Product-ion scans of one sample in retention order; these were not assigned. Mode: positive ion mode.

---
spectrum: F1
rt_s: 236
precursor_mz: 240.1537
x: [86.101, 110.075, 126.023, 132.100, 159.121, 178.137, 181.110, 217.154, 223.156, 240.154]
rel_int: [377, 999, 399, 219, 114, 123, 116, 165, 281, 283]

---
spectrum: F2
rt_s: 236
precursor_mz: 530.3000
x: [126.023, 229.155, 337.253, 355.264, 462.270, 480.278, 481.283, 498.287, 516.297, 530.298]
rel_int: [283, 214, 229, 152, 494, 999, 282, 442, 180, 811]

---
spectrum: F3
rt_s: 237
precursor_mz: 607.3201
x: [120.083, 226.122, 331.163, 428.215, 442.246, 480.270, 498.279, 526.274, 554.799, 607.319]
rel_int: [290, 257, 605, 999, 351, 323, 259, 316, 360, 257]

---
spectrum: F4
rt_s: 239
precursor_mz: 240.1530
x: [86.099, 87.101, 110.073, 111.074, 124.099, 126.021, 160.126, 161.110, 178.135, 223.155]
rel_int: [853, 270, 999, 102, 124, 233, 109, 248, 452, 635]

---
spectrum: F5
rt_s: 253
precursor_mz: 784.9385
x: [148.006, 337.255, 462.270, 463.270, 480.277, 498.291, 516.299, 520.271, 538.281, 539.282]
rel_int: [189, 319, 999, 250, 469, 280, 259, 274, 813, 193]

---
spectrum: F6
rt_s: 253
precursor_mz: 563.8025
x: [181.098, 183.149, 244.132, 337.246, 341.182, 342.177, 377.218, 395.244, 442.244, 507.264]
rel_int: [128, 100, 403, 89, 999, 108, 105, 114, 126, 120]

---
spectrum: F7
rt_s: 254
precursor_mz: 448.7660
x: [84.047, 116.072, 120.084, 171.149, 199.091, 199.143, 233.166, 292.168, 349.700, 427.270]
rel_int: [144, 999, 154, 527, 150, 445, 141, 169, 341, 272]

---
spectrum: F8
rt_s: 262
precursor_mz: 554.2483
x: [86.100, 120.080, 500.221, 501.219, 518.226, 519.228, 536.232, 537.241, 552.377, 554.247]
rel_int: [18, 17, 115, 28, 116, 32, 147, 67, 26, 999]

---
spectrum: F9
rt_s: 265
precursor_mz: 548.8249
x: [86.099, 130.052, 147.078, 197.128, 199.109, 260.161, 298.176, 397.245, 496.311, 548.823]
rel_int: [515, 216, 999, 223, 358, 493, 336, 380, 582, 199]

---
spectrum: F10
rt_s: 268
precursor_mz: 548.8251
x: [86.098, 130.052, 147.078, 197.127, 260.161, 298.176, 397.249, 496.313, 518.219, 536.233]
rel_int: [215, 289, 999, 172, 444, 411, 224, 516, 196, 177]

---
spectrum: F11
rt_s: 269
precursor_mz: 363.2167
x: [130.048, 133.069, 147.117, 161.097, 163.153, 299.206, 345.208, 345.291, 361.203, 363.214]
rel_int: [76, 59, 63, 135, 70, 133, 63, 61, 102, 999]

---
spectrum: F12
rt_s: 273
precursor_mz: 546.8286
x: [86.098, 116.072, 169.134, 296.198, 395.265, 425.266, 480.281, 489.294, 489.797, 516.194]
rel_int: [201, 999, 251, 267, 221, 537, 178, 313, 230, 172]

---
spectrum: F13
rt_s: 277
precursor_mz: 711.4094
x: [199.110, 217.134, 229.120, 344.180, 345.184, 369.259, 397.241, 472.247, 496.311, 711.402]
rel_int: [311, 156, 153, 999, 393, 143, 195, 168, 351, 249]

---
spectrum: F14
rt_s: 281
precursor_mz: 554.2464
x: [500.216, 501.214, 502.217, 518.224, 519.229, 520.223, 536.234, 537.237, 538.272, 554.246]
rel_int: [100, 29, 11, 75, 21, 14, 111, 20, 16, 999]

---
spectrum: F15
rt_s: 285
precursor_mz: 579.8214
x: [263.139, 264.145, 520.237, 536.230, 537.251, 538.252, 554.246, 556.261, 557.268, 579.819]
rel_int: [999, 162, 178, 129, 106, 169, 272, 426, 116, 142]

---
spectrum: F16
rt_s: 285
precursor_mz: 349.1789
x: [85.031, 130.050, 135.120, 144.104, 156.093, 162.025, 187.149, 256.158, 313.212, 349.176]
rel_int: [219, 370, 255, 173, 205, 319, 160, 205, 187, 999]

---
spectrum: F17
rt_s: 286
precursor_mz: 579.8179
x: [86.099, 263.138, 518.221, 520.238, 521.246, 536.234, 538.246, 554.245, 556.261, 557.269]
rel_int: [162, 999, 156, 410, 162, 260, 439, 373, 889, 333]

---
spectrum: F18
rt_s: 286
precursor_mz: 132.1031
x: [86.099, 113.964, 115.965, 132.104]
rel_int: [777, 111, 44, 999]

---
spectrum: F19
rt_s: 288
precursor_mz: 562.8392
x: [86.100, 158.083, 175.106, 201.121, 288.194, 355.267, 464.286, 496.304, 560.264, 561.286]
rel_int: [409, 418, 999, 305, 340, 315, 640, 295, 600, 285]

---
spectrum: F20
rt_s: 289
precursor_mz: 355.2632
x: [81.037, 86.098, 147.118, 159.115, 199.152, 207.141, 241.195, 324.165, 333.164, 355.264]
rel_int: [66, 85, 135, 144, 108, 92, 147, 76, 82, 999]

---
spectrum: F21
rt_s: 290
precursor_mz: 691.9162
x: [84.047, 86.098, 130.087, 215.103, 359.228, 464.270, 563.353, 626.370, 683.404, 688.555]
rel_int: [521, 999, 292, 312, 292, 312, 283, 419, 429, 292]

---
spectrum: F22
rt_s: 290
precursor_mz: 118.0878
x: [101.062, 115.509, 118.088]
rel_int: [71, 132, 999]

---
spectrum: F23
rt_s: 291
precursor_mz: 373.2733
x: [147.120, 159.118, 185.133, 199.148, 239.178, 247.170, 261.186, 355.262, 356.269, 373.272]
rel_int: [79, 57, 63, 61, 60, 59, 58, 999, 260, 745]

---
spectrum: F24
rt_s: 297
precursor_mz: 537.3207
x: [126.023, 263.116, 358.243, 412.309, 413.306, 534.216, 534.280, 535.233, 535.276, 537.323]
rel_int: [77, 80, 82, 196, 68, 217, 203, 68, 115, 999]

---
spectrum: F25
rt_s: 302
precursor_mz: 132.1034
x: [86.099, 109.967, 112.027, 119.003, 132.103]
rel_int: [850, 45, 36, 48, 999]

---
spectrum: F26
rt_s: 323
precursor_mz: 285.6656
x: [200.121, 206.115, 210.126, 215.119, 224.125, 225.129, 233.132, 260.146, 263.154, 272.155]
rel_int: [205, 247, 219, 971, 999, 214, 470, 197, 529, 708]

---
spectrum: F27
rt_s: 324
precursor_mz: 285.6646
x: [81.074, 211.111, 215.121, 224.124, 233.129, 254.146, 260.148, 263.151, 272.155, 274.158]
rel_int: [200, 151, 617, 999, 648, 176, 260, 576, 456, 370]

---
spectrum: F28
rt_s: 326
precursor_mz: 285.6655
x: [200.113, 215.121, 224.127, 233.131, 251.137, 254.146, 260.148, 263.153, 272.158, 274.158]
rel_int: [342, 713, 999, 791, 182, 576, 195, 934, 954, 195]

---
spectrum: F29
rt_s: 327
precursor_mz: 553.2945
x: [85.030, 130.086, 144.101, 184.073, 357.278, 377.283, 502.298, 509.224, 538.320, 553.293]
rel_int: [44, 40, 41, 47, 39, 37, 101, 90, 51, 999]

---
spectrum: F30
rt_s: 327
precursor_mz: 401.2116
x: [144.009, 162.024, 205.171, 223.172, 240.195, 280.173, 298.178, 308.178, 383.198, 401.209]
rel_int: [108, 105, 80, 162, 293, 152, 171, 87, 101, 999]

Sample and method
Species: Mus musculus
MS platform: maXis
Health: SI, NASH, obese, CD8KO
Strain: C57Bl/6
Material: feces
Extract: ethanol-water (9:1)
Time: 11 months
Treatment: high-fat diet
Antibiotics: none
Method: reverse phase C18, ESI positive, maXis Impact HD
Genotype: Cd8a knockout
Dataset: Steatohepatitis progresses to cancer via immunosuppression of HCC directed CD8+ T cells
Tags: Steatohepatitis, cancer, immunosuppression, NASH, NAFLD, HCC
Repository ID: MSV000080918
